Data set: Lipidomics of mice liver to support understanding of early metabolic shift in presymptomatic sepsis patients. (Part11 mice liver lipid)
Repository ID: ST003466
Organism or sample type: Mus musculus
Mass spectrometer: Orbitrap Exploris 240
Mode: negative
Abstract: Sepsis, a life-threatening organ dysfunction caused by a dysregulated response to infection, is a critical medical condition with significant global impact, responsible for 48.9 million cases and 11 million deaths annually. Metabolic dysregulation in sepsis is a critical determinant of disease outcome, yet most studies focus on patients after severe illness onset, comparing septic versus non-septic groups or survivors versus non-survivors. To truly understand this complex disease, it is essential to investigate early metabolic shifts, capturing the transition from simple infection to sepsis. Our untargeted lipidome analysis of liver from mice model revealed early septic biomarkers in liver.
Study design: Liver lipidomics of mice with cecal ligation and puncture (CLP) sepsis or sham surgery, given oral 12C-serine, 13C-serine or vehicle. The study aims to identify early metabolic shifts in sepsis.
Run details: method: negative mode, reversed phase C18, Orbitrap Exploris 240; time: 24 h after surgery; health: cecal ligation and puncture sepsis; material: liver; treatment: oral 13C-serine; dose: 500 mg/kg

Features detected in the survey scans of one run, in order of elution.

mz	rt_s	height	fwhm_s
1188.513	579	8.0e4	5
981.541	579	8.0e4	4
696.486	579	1.6e5	9
621.521	579	1.5e5	9
624.478	579	1.0e5	9
1026.163	579	7.3e4	5
227.496	579	5.8e4	16
536.504	580	2.1e5	9
1059.565	580	1.7e5	14
203.074	580	1.5e5	10
928.524	580	1.5e5	14
996.517	580	1.3e5	7
201.071	580	1.2e5	11
1007.546	580	8.7e4	18
1059.494	580	7.1e4	5
1098.528	580	7.1e4	11
1244.463	580	6.4e4	4
203.087	581	3.2e5	11
986.555	581	3.0e5	14
991.569	581	2.7e5	16
1328.051	581	1.5e5	7
975.529	581	1.4e5	14
953.517	581	1.3e5	11
980.536	581	9.3e4	17
1087.128	581	8.5e4	9
972.508	581	7.9e4	6
213.651	581	6.3e4	10
655.483	581	5.8e4	6
654.511	581	5.7e4	9
907.558	581	2.4e5	13
968.571	581	2.2e5	14
1114.507	581	1.8e5	17
849.500	581	1.4e5	7
905.523	581	1.0e5	14
1036.559	581	1.0e5	14
1068.511	581	9.7e4	16
1136.497	581	6.3e4	19
941.562	581	5.8e4	12
927.517	582	2.3e5	14
910.482	582	1.9e5	12
875.509	582	1.7e5	13
889.509	582	1.5e5	12
988.567	582	1.2e5	12
916.484	582	7.5e4	16
1060.568	582	7.4e4	13
1084.554	582	7.3e4	14
449.312	582	7.2e4	14
1004.458	582	6.8e4	14
1124.455	582	6.6e4	25
1042.512	583	1.1e5	18
1088.127	583	9.2e4	7
936.469	583	8.2e4	10
227.493	583	5.8e4	4
938.552	583	2.6e5	14
952.512	583	2.4e5	10
904.520	583	1.9e5	12
974.522	583	1.8e5	16
913.553	583	1.5e5	15
894.156	583	5.6e4	7
871.581	584	3.1e5	14
491.359	584	2.8e5	14
1006.538	584	1.7e5	15
1085.128	584	1.3e5	7
1000.523	584	7.7e4	12
973.512	584	7.1e4	12
1119.446	584	6.7e4	14
874.500	585	1.9e5	14
914.550	585	1.4e5	16
1050.455	585	1.3e5	15
994.439	585	6.6e4	8
593.122	585	6.3e4	9
344.135	585	6.3e4	10
793.595	585	5.8e4	5
848.498	585	2.4e5	11
888.504	585	2.3e5	14
847.565	585	1.5e5	13
1056.472	585	1.4e5	18
807.103	585	8.6e4	8
989.572	585	8.4e4	12
970.574	585	8.2e4	13
923.514	585	7.0e4	13
853.535	585	6.8e4	13
981.466	585	5.6e4	4
713.512	586	1.8e5	28
1016.569	586	1.1e5	19
850.498	586	9.8e4	16
942.487	586	8.8e4	11
1121.527	586	1.4e5	17
911.484	586	8.0e4	13
876.514	586	7.9e4	8
291.200	586	6.9e4	16
935.465	587	9.1e4	14
972.508	587	9.0e4	7
1051.460	587	8.8e4	16
978.460	587	7.6e4	16
1059.493	587	6.0e4	10
1118.442	588	8.9e4	17
1074.526	588	5.7e4	7
1182.494	588	1.3e5	18
775.549	588	8.4e4	13
522.195	588	8.2e4	15
1110.497	588	7.1e4	14
1049.457	588	7.0e4	17
1034.480	588	5.6e4	10
948.593	590	1.8e5	11
306.937	590	1.4e5	18
465.247	590	1.2e5	13
872.566	590	1.0e5	9
1058.487	590	7.5e4	18
870.578	590	6.2e4	10
1250.482	590	5.7e4	9
215.868	590	3.1e5	14
235.926	590	3.1e5	3
239.949	590	3.0e5	3
225.897	590	2.3e5	3
229.920	590	2.0e5	12
217.865	590	2.0e5	12
231.917	590	1.3e5	14
241.946	590	1.1e5	3
1010.566	590	1.0e5	10
313.054	590	1.0e5	18
205.988	590	7.6e4	7
227.894	590	6.5e4	4
313.968	590	6.2e4	14
231.871	590	5.5e4	16
229.874	591	1.6e5	14
502.137	591	1.6e5	14
1188.514	591	6.6e4	12
261.892	592	1.5e5	11
274.960	592	8.2e4	14
1078.552	592	5.8e4	10
504.135	592	1.0e5	16
263.889	592	8.8e4	13
492.109	593	9.9e4	13
246.965	593	6.5e4	11
543.224	593	5.9e4	15
288.936	594	2.1e5	14
378.918	594	1.2e5	12
248.900	594	1.1e5	13
434.872	594	9.9e4	14
502.859	594	1.0e5	11
218.817	594	6.0e4	11
440.888	595	2.1e5	11
257.819	595	1.3e5	10
255.822	595	1.2e5	10
638.833	595	6.1e4	10
207.837	596	2.5e5	11
508.876	596	1.2e5	10
212.911	596	8.4e4	9
209.834	596	8.3e4	11
226.966	596	6.8e4	13
303.939	596	6.1e4	9
221.842	596	3.1e5	13
205.840	596	2.5e5	11
372.901	596	1.7e5	13
570.846	596	1.1e5	10
294.885	596	9.4e4	13
219.892	596	6.6e4	9
494.106	597	9.2e4	13
321.904	597	7.6e4	13
892.606	598	8.7e4	11
576.863	598	7.2e4	9
223.839	598	5.9e4	13
391.031	598	5.6e4	13
310.931	598	1.7e5	13
254.957	599	1.7e5	14
348.984	599	6.5e4	16
204.974	600	2.4e5	37
271.921	600	9.6e4	17
308.908	600	9.2e4	15
257.955	600	7.9e4	39
212.946	600	5.8e4	19
310.905	600	5.8e4	13
318.023	600	7.9e4	29
1087.502	600	5.9e4	23
1035.494	601	8.8e4	18
1098.531	601	8.1e4	18
203.978	601	6.8e4	14
460.104	601	6.7e4	37
1014.561	601	6.4e4	7
1159.499	602	1.4e5	6
1112.497	602	9.1e4	21
748.527	602	7.5e4	8
1227.486	602	6.5e4	10
1108.488	602	5.6e4	9
972.520	602	1.2e5	16
1046.516	602	1.1e5	19
347.020	602	9.0e4	27
1031.545	602	7.3e4	17
878.522	602	5.9e4	16
1017.523	603	1.0e5	14
743.140	603	8.8e4	8
1074.527	603	8.8e4	15
203.074	603	8.6e4	16
492.361	603	8.2e4	12
344.135	603	5.8e4	14
1149.470	603	5.6e4	6
1021.517	604	2.0e5	12
978.525	604	1.8e5	15
1050.525	604	1.0e5	18
902.520	604	8.8e4	12
981.521	604	6.2e4	5
896.496	604	6.0e4	8
862.595	604	5.9e4	4
952.521	604	1.2e5	16
835.607	604	1.1e5	10
608.526	604	1.0e5	8
1032.554	604	7.7e4	14
834.526	604	6.7e4	10
207.976	605	3.2e5	29
555.384	605	1.9e5	8
1012.559	605	1.5e5	17
565.281	605	1.3e5	35
201.071	605	1.1e5	12
849.587	605	1.1e5	12
239.903	605	1.0e5	17
977.535	605	1.0e5	17
1020.510	605	1.0e5	18
1113.506	605	9.3e4	20
445.238	605	7.8e4	10
1092.513	605	7.6e4	20
1128.540	605	6.0e4	19
607.328	605	2.7e5	23
982.540	605	2.6e5	16
964.571	605	2.6e5	14
203.087	605	2.1e5	16
891.551	605	1.2e5	15
770.567	605	1.1e5	8
1061.558	605	8.9e4	11
491.359	606	1.9e5	17
968.572	606	1.7e5	18
804.106	606	1.3e5	10
803.105	606	1.2e5	9
897.153	606	9.3e4	8
904.526	606	9.0e4	14
843.567	606	8.6e4	7
417.207	606	8.3e4	13
893.155	607	3.2e5	10
875.145	607	2.6e5	8
877.145	607	2.3e5	8
207.651	607	9.5e4	12
300.013	607	8.5e4	22
1024.525	607	7.0e4	19
595.101	607	6.8e4	8
449.312	607	6.5e4	15
1045.517	607	1.2e5	17
976.523	607	1.2e5	14
222.028	607	9.4e4	24
958.538	607	8.3e4	18
960.613	607	5.6e4	14
950.524	608	2.8e5	18
876.147	608	2.4e5	8
980.521	608	1.3e5	12
1013.561	608	1.2e5	17
965.574	608	1.1e5	14
771.572	608	7.4e4	12
522.195	608	6.4e4	17
1090.507	609	3.1e5	17
992.566	609	2.5e5	14
896.154	609	1.9e5	10
831.677	609	1.4e5	9
203.082	609	1.1e5	16
1060.555	609	1.1e5	17
967.510	609	9.8e4	16
1035.564	609	2.6e5	16
1030.541	609	2.2e5	16
1089.506	609	1.1e5	17
975.523	609	7.8e4	14
1122.526	609	7.4e4	18
1142.515	609	6.9e4	18
1080.478	609	6.9e4	14
1151.476	609	6.5e4	18
1288.450	609	5.7e4	13
1148.465	610	7.5e4	9
1088.497	610	5.9e4	9
1096.525	611	3.3e5	20
1034.554	611	2.2e5	19
1091.510	611	1.9e5	17
956.536	611	1.7e5	18
1044.509	611	1.5e5	17
1226.481	611	1.0e5	22
535.289	611	8.7e4	22
1165.516	611	8.2e4	20
824.566	611	8.2e4	12
1075.531	611	6.4e4	16
947.574	611	6.4e4	14
984.547	611	6.1e4	8
1106.479	611	5.6e4	6
1018.512	611	2.1e5	18
1086.498	611	1.1e5	20
905.532	611	6.5e4	14
1014.560	611	6.4e4	7
902.588	611	6.2e4	10
934.539	611	5.7e4	12
998.522	611	5.6e4	18
1102.542	611	5.5e4	22
1158.495	612	1.9e5	20
1028.159	613	2.0e5	9
858.613	613	2.0e5	13
784.511	613	8.0e4	9
846.480	613	7.6e4	9
1085.510	613	5.9e4	7
1025.160	613	3.1e5	9
222.985	613	7.8e4	40
1080.545	613	7.1e4	18
1102.476	613	6.3e4	11
924.594	614	1.5e5	10
718.529	614	1.3e5	11
1164.512	614	1.1e5	21
212.946	614	6.7e4	19
1227.484	615	7.3e4	8
986.566	615	7.1e4	12
254.957	615	1.8e5	12
342.051	615	6.5e4	9
225.002	615	6.1e4	39
508.876	617	1.1e5	11
226.966	617	7.3e4	10
576.863	617	6.8e4	9
242.943	618	3.3e5	12
440.889	618	2.0e5	10
310.931	618	1.6e5	11
372.901	618	1.5e5	12
378.918	618	1.2e5	11
248.900	618	1.0e5	11
294.885	618	8.9e4	15
570.846	618	8.1e4	11
638.834	618	6.4e4	9
288.936	619	2.0e5	14
502.859	619	9.6e4	9
321.904	619	7.8e4	11
223.839	619	6.9e4	11
239.949	620	3.2e5	3
215.868	620	3.0e5	7
225.897	620	2.5e5	3
207.837	620	2.4e5	9
205.840	620	2.3e5	8
231.932	620	2.2e5	16
229.920	620	1.9e5	5
217.866	620	1.9e5	6
502.137	620	1.8e5	13
229.874	620	1.6e5	15
261.892	620	1.6e5	9
492.109	620	1.4e5	7
257.819	620	1.2e5	10
255.822	620	1.2e5	9
231.917	620	1.1e5	11
241.946	620	1.1e5	3
263.889	620	1.1e5	11
361.889	620	1.1e5	4
274.960	620	1.1e5	9
209.834	620	9.7e4	5
227.894	620	8.3e4	3
303.939	620	7.9e4	9
299.919	620	7.7e4	7
313.968	620	7.4e4	11
252.927	620	6.2e4	3
221.889	620	5.9e4	7
504.135	621	1.1e5	13
308.908	621	8.9e4	17
348.984	621	6.8e4	14
246.965	621	5.6e4	10
434.871	621	1.0e5	12
917.185	621	7.6e4	7
972.439	623	5.9e4	4
1230.416	623	5.8e4	7
1078.464	623	7.9e4	18
1038.425	623	7.2e4	5
1038.490	623	6.5e4	7
1100.459	624	1.6e5	18
980.456	624	1.6e5	17
817.157	624	1.1e5	10
1086.130	624	9.0e4	7
909.472	624	8.7e4	16
543.224	624	8.0e4	14
968.503	624	6.8e4	17
892.606	624	2.3e5	12
955.461	624	1.6e5	8
1022.447	624	1.2e5	17
318.937	624	5.8e4	28
929.516	625	3.3e5	13
892.484	625	1.9e5	15
996.501	625	1.5e5	15
297.153	625	1.2e5	29
866.463	625	1.1e5	10
1156.413	625	9.5e4	16
967.193	625	8.2e4	4
1021.458	625	6.5e4	6
987.480	625	6.4e4	7
422.230	625	5.8e4	18
948.508	626	2.1e5	14
1027.454	626	1.9e5	16
978.496	626	1.7e5	11
1025.448	626	1.6e5	16
970.438	626	1.5e5	16
916.469	626	1.1e5	7
921.467	626	9.7e4	8
1085.128	626	7.9e4	7
943.570	626	7.5e4	10
949.457	626	7.5e4	14
461.116	626	7.3e4	7
